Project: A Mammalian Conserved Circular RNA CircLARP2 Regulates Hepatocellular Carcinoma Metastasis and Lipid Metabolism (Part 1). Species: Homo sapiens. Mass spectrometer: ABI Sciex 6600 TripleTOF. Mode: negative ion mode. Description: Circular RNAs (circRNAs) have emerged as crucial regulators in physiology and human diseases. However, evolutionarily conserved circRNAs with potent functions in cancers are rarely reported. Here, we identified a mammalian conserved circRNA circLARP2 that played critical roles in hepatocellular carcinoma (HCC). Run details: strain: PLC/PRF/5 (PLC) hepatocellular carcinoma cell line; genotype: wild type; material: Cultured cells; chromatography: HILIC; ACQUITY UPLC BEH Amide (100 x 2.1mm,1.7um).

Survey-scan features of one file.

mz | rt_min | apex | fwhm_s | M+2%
680.4901 | 7.34 | 1.8e5 | 10 | -
799.5255 | 7.34 | 1.5e5 | 11 | -
745.4718 | 7.34 | 1.1e5 | 5 | -
1438.7727 | 7.35 | 3.2e5 | 10 | 39
923.4957 | 7.35 | 2.2e5 | 9 | 18
803.5208 | 7.35 | 1.4e5 | 9 | -
1506.7577 | 7.35 | 1.3e5 | 7 | 33
671.5163 | 7.35 | 1.2e5 | 10 | -
735.5330 | 7.37 | 6.7e5 | 8 | 10
871.5071 | 7.37 | 1.0e5 | 6 | -
804.5218 | 7.39 | 1.4e5 | 10 | -
675.5108 | 7.39 | 1.4e5 | 8 | -
690.4533 | 7.41 | 4.9e5 | 9 | 14
732.5207 | 7.41 | 1.9e5 | 6 | -
758.4409 | 7.41 | 1.2e5 | 7 | -
1167.7048 | 7.44 | 6.8e5 | 9 | 24
1235.6922 | 7.44 | 1.4e5 | 6 | -
778.5278 | 7.44 | 1.3e5 | 9 | -
1442.8053 | 7.44 | 1.3e5 | 6 | -
1269.7368 | 7.46 | 5.8e5 | 8 | 26
1516.8423 | 7.46 | 4.1e5 | 8 | 40
1337.7238 | 7.46 | 2.2e5 | 6 | -
824.5360 | 7.48 | 5.0e5 | 9 | -
949.5127 | 7.48 | 4.9e5 | 10 | 21
1159.6453 | 7.48 | 2.8e5 | 8 | 34
769.5051 | 7.48 | 2.3e5 | 46 | -
1017.4989 | 7.48 | 2.0e5 | 10 | -
664.4222 | 7.48 | 1.6e5 | 8 | -
694.4325 | 7.48 | 1.1e5 | 8 | -
454.3916 | 7.48 | 1.0e5 | 7 | -
734.5005 | 7.50 | 2.8e5 | 17 | -
1081.6677 | 7.50 | 1.7e5 | 9 | -
861.4935 | 7.50 | 1.7e5 | 22 | -
1035.6628 | 7.50 | 1.4e5 | 10 | -
891.5220 | 7.50 | 1.3e5 | 12 | -
1082.6531 | 7.51 | 2.6e5 | 9 | -
774.5237 | 7.51 | 1.1e5 | 17 | -
1223.7297 | 7.51 | 1.1e5 | 9 | -
958.5070 | 7.51 | 1.0e5 | 8 | -
706.5052 | 7.53 | 3.1e5 | 10 | -
840.5036 | 7.53 | 1.3e5 | 19 | -
678.4743 | 7.55 | 5.5e5 | 11 | -
1370.7844 | 7.55 | 4.5e5 | 8 | -
843.5089 | 7.55 | 2.3e5 | 9 | -
780.4844 | 7.55 | 1.3e5 | 12 | -
720.4474 | 7.55 | 1.2e5 | 8 | -
735.5030 | 7.55 | 1.2e5 | 20 | -
652.4581 | 7.57 | 8.8e5 | 9 | 8
592.4369 | 7.57 | 1.7e5 | 9 | -
1108.6286 | 7.59 | 3.4e5 | 9 | -
756.5209 | 7.59 | 2.7e5 | 10 | -
1438.7547 | 7.59 | 2.2e5 | 10 | -
897.5226 | 7.59 | 1.8e5 | 9 | -
894.5842 | 7.59 | 1.6e5 | 8 | -
1490.7646 | 7.61 | 9.6e5 | 8 | 35
701.5260 | 7.61 | 6.5e5 | 7 | -
743.4895 | 7.61 | 5.3e5 | 8 | -
994.6350 | 7.61 | 4.7e5 | 8 | 26
829.5354 | 7.61 | 4.2e5 | 9 | -
1552.7323 | 7.61 | 2.7e5 | 8 | -
1558.7516 | 7.61 | 2.6e5 | 8 | -
311.0206 | 7.61 | 2.2e5 | 8 | -
1384.7705 | 7.61 | 2.1e5 | 4 | -
1456.7658 | 7.61 | 1.8e5 | 8 | -
1407.7013 | 7.61 | 1.7e5 | 6 | -
1506.7386 | 7.61 | 1.6e5 | 9 | -
1030.6118 | 7.61 | 1.5e5 | 7 | 68
862.4971 | 7.61 | 1.4e5 | 16 | -
957.5026 | 7.61 | 1.2e5 | 13 | -
1355.2903 | 7.63 | 1.4e6 | 5 | -
1423.2784 | 7.63 | 6.1e5 | 5 | -
1388.7820 | 7.63 | 5.0e5 | 5 | -
1484.7467 | 7.63 | 3.2e5 | 8 | 53
770.5037 | 7.63 | 3.0e5 | 12 | -
1412.7484 | 7.63 | 2.4e5 | 9 | 52
1419.7635 | 7.63 | 2.3e5 | 5 | -
1397.2765 | 7.63 | 2.1e5 | 5 | -
401.0789 | 7.63 | 1.7e5 | 14 | -
1431.2656 | 7.63 | 1.4e5 | 4 | -
877.4792 | 7.63 | 1.3e5 | 20 | -
1017.4654 | 7.64 | 2.1e5 | 11 | -
1453.7602 | 7.64 | 1.4e5 | 5 | -
901.5485 | 7.64 | 1.1e5 | 8 | -
887.5085 | 7.66 | 1.2e6 | 19 | 18
794.5580 | 7.66 | 5.8e5 | 9 | -
708.4632 | 7.66 | 1.5e5 | 11 | -
866.5188 | 7.66 | 1.3e5 | 7 | -
956.5642 | 7.68 | 1.9e5 | 7 | -
862.5450 | 7.68 | 1.3e5 | 7 | -
869.5215 | 7.70 | 1.3e6 | 8 | 14
719.4898 | 7.70 | 8.8e5 | 12 | -
922.5636 | 7.70 | 6.0e5 | 8 | 21
1516.8426 | 7.70 | 5.4e5 | 7 | 29
955.4959 | 7.70 | 4.8e5 | 16 | -
1023.4839 | 7.70 | 2.3e5 | 11 | -
949.4762 | 7.70 | 2.1e5 | 12 | -
760.5581 | 7.70 | 1.8e5 | 10 | -
1167.7046 | 7.72 | 9.1e5 | 8 | 21
747.5090 | 7.72 | 5.2e5 | 21 | -
1107.6822 | 7.72 | 3.0e5 | 7 | -
